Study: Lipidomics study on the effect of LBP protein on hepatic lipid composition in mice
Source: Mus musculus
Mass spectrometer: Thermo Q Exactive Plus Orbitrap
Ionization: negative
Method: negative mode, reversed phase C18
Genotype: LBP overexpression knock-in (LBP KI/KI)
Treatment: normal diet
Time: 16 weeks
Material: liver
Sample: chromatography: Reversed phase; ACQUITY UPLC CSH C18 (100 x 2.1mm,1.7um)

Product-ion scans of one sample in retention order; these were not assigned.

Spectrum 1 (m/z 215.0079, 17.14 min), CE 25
mz=214.9596 int=1; mz=214.9688 int=1; mz=215.0078 int=100; mz=215.0467 int=1; mz=215.0574 int=1

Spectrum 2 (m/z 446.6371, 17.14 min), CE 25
mz=126.9032 int=100; mz=174.9540 int=12; mz=242.9414 int=6

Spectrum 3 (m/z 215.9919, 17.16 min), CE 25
mz=125.8714 int=2; mz=144.0070 int=2; mz=157.8613 int=2; mz=215.9914 int=100

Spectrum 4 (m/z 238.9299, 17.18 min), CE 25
mz=102.9550 int=100; mz=112.9838 int=11; mz=126.9032 int=19; mz=171.0105 int=6; mz=195.1367 int=11; mz=223.0268 int=5

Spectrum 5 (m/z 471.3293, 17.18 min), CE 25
mz=97.0643 int=100; mz=110.9285 int=21; mz=112.9836 int=22; mz=113.0225 int=22; mz=126.9032 int=28; mz=159.0641 int=49; mz=215.0903 int=28; mz=227.2002 int=22; mz=233.1006 int=41; mz=255.2312 int=68; mz=410.2175 int=17; mz=446.3557 int=18; mz=471.3296 int=55

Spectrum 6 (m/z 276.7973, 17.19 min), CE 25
mz=126.9032 int=37; mz=276.7971 int=100

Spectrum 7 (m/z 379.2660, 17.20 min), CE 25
mz=110.9207 int=5; mz=144.8755 int=4; mz=174.9541 int=100; mz=184.8618 int=12; mz=242.9420 int=13; mz=333.2586 int=5

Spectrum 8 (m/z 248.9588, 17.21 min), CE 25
mz=112.9838 int=100

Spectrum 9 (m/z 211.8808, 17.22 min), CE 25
mz=126.9032 int=100; mz=211.8808 int=23

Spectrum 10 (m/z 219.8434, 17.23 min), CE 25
mz=160.8407 int=7; mz=161.8551 int=3; mz=219.8435 int=100

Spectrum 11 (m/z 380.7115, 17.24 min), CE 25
mz=126.9032 int=100; mz=380.7112 int=50

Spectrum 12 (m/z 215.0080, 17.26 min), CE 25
mz=214.9593 int=1; mz=214.9689 int=1; mz=215.0078 int=100; mz=215.0468 int=1; mz=215.0570 int=1

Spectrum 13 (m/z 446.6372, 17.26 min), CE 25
mz=126.9032 int=100; mz=174.9544 int=11; mz=228.7988 int=6; mz=242.9419 int=4

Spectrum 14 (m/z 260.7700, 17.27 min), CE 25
mz=125.0955 int=18; mz=126.9032 int=100; mz=187.0957 int=37; mz=260.7701 int=74

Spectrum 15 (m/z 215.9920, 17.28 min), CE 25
mz=125.8712 int=2; mz=144.0072 int=2; mz=157.8612 int=2; mz=172.0026 int=1; mz=215.9920 int=100

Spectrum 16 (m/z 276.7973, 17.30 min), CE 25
mz=126.9031 int=39; mz=276.7971 int=100

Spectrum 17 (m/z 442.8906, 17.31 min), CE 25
mz=102.9550 int=100; mz=103.1346 int=17; mz=112.9841 int=18; mz=126.9033 int=24; mz=144.8711 int=16; mz=238.8905 int=19; mz=238.9290 int=34; mz=243.1004 int=17; mz=263.9500 int=18

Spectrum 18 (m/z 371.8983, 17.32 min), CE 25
mz=87.6374 int=28; mz=94.7745 int=29; mz=143.8862 int=27; mz=192.3813 int=31; mz=227.1909 int=90; mz=235.9242 int=100; mz=301.5419 int=50

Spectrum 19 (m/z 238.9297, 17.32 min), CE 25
mz=102.9551 int=100; mz=112.9840 int=10; mz=126.9032 int=23; mz=171.0107 int=7; mz=195.1370 int=17; mz=223.0266 int=8

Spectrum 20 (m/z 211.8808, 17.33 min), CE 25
mz=126.9032 int=100; mz=211.8807 int=22

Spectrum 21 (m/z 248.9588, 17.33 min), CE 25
mz=112.9838 int=100; mz=154.9715 int=7

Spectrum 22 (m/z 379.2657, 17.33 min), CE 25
mz=110.9288 int=4; mz=146.9591 int=4; mz=174.9541 int=100; mz=184.8618 int=6; mz=199.0684 int=5; mz=242.9416 int=11

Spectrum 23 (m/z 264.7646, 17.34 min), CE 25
mz=96.9585 int=19; mz=126.9031 int=100; mz=220.8107 int=8; mz=264.7646 int=74

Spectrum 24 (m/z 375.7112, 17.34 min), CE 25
mz=183.9103 int=28; mz=228.1896 int=14; mz=228.2652 int=19; mz=228.2876 int=14; mz=310.1312 int=12; mz=375.7104 int=100

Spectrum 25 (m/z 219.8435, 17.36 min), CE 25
mz=90.0072 int=1; mz=91.9991 int=1; mz=107.0361 int=1; mz=129.8661 int=2; mz=160.8403 int=6; mz=161.8554 int=3; mz=167.1622 int=2; mz=219.8435 int=100

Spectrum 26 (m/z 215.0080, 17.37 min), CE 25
mz=214.9581 int=1; mz=215.0078 int=100; mz=215.0468 int=1; mz=215.0562 int=1

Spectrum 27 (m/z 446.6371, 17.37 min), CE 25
mz=126.9032 int=100; mz=174.9537 int=5

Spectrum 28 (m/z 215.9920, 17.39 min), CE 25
mz=125.8714 int=2; mz=144.0070 int=2; mz=157.8612 int=2; mz=215.9916 int=100

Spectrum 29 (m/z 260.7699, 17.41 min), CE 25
mz=125.0956 int=14; mz=126.9032 int=100; mz=187.0956 int=35; mz=260.7699 int=80

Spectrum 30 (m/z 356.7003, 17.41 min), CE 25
mz=94.9234 int=5; mz=126.9032 int=90; mz=221.0408 int=5; mz=268.8491 int=7; mz=310.9032 int=5; mz=356.7005 int=100

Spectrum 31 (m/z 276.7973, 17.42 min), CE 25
mz=126.9031 int=38; mz=276.7971 int=100

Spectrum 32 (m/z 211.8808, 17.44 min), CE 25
mz=126.9032 int=100; mz=211.8806 int=21

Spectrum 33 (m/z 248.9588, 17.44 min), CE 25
mz=112.9838 int=100

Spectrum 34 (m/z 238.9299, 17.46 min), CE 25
mz=102.9550 int=100; mz=112.9839 int=10; mz=126.9035 int=19; mz=171.0115 int=5; mz=195.1375 int=10; mz=223.0271 int=5

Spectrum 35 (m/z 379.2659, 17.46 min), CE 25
mz=110.9248 int=7; mz=144.8819 int=5; mz=146.9587 int=6; mz=174.9543 int=100; mz=184.8609 int=19; mz=242.9410 int=16; mz=311.1644 int=8

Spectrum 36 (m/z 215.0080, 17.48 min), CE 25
mz=214.9582 int=1; mz=215.0078 int=100; mz=215.0469 int=1; mz=215.0564 int=1

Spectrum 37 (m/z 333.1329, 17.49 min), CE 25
mz=265.1459 int=100

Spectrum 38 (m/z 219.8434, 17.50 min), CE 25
mz=129.8659 int=3; mz=160.8402 int=12; mz=161.8553 int=3; mz=219.8435 int=100

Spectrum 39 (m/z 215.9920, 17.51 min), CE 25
mz=125.8715 int=2; mz=144.0072 int=2; mz=157.8613 int=2; mz=215.9915 int=100

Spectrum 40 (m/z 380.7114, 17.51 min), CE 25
mz=126.9032 int=100; mz=380.7114 int=72
